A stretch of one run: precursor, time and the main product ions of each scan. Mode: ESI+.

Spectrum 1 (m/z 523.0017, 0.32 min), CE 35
{"ms2": [[89.059, 100], [261.291, 48], [90.109, 48], [165.908, 47], [71.006, 44]]}

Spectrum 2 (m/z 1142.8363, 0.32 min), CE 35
{"ms2": [[364.016, 100], [446.920, 100], [567.385, 99], [785.912, 90], [300.950, 74], [136.995, 69], [146.175, 69], [207.889, 66], [138.159, 58], [126.028, 54]]}

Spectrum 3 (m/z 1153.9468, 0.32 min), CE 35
{"ms2": [[773.551, 100], [928.768, 97], [663.560, 95], [385.285, 87], [132.020, 81], [116.023, 71], [151.178, 67], [119.889, 62]]}

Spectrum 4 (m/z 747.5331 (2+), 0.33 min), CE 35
{"ms2": [[173.460, 100], [133.086, 29], [177.112, 20], [781.872, 17], [731.542, 11], [246.885, 10], [1249.214, 10], [1328.757, 10], [272.530, 9], [253.336, 9], [241.427, 9], [157.129, 9], [221.139, 8], [150.809, 8], [133.282, 7], [134.504, 6]]}

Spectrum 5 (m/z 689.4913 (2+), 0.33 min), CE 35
{"ms2": [[173.462, 100], [133.086, 24], [554.796, 11], [177.112, 10], [1115.260, 7], [1144.589, 7], [349.064, 7], [221.138, 7], [175.096, 6], [333.228, 6], [150.376, 5], [123.949, 5]]}

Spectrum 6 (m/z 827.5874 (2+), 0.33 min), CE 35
{"ms2": [[173.465, 100], [173.455, 43], [827.587, 32], [546.565, 23], [1404.776, 22], [852.200, 21], [964.626, 21], [1293.652, 20], [710.732, 20], [669.503, 19], [493.796, 19], [177.535, 19], [306.969, 18], [683.699, 18], [202.122, 18], [685.487, 18], [344.145, 18], [191.939, 18], [437.361, 17], [417.388, 17], [149.751, 17], [142.579, 14]]}

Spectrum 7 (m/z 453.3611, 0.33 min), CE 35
{"ms2": [[89.059, 100], [133.086, 94], [239.148, 70], [240.153, 61], [436.369, 45], [316.868, 39], [242.219, 39], [440.458, 34], [173.859, 32], [205.827, 31], [266.771, 31], [351.775, 30], [160.988, 30]]}

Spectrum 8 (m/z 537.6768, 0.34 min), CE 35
{"ms2": [[89.059, 100], [429.874, 86], [272.263, 69], [148.112, 68]]}

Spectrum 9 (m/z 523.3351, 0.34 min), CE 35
{"ms2": [[196.974, 100], [101.082, 98], [79.955, 89], [231.166, 83]]}

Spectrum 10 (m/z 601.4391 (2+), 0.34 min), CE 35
{"ms2": [[173.461, 100], [133.086, 54], [147.353, 42], [147.363, 33], [417.259, 22], [514.693, 19], [1070.810, 18], [871.442, 16], [410.402, 16], [207.058, 15], [147.373, 15], [829.529, 15], [758.221, 15], [406.573, 14], [145.125, 14], [313.469, 14], [416.258, 13], [147.344, 13], [248.084, 13], [168.879, 12], [174.113, 12], [147.382, 12]]}

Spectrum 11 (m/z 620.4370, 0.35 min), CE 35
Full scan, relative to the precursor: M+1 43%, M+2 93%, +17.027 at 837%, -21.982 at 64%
{"ms2": [[620.440, 100], [133.085, 38], [89.059, 35], [603.410, 33], [277.216, 20], [486.465, 12], [324.317, 12], [305.331, 11], [211.979, 11]]}

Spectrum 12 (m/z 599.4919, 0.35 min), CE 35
{"ms2": [[89.059, 100], [599.491, 97], [133.086, 52], [558.128, 43], [283.286, 41], [405.147, 39], [99.130, 39], [454.500, 39], [283.246, 39], [524.933, 37], [139.049, 37]]}

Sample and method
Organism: Homo sapiens
Acquired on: Obitrap ID-X Tribrid
Sample: clinical group: deceased body donor; decomposition stage: Fresh; material: tibial bone; time: 2-10 days (fresh, pre-placement); method: reversed-phase C18, positive ESI, lipidomics
Title: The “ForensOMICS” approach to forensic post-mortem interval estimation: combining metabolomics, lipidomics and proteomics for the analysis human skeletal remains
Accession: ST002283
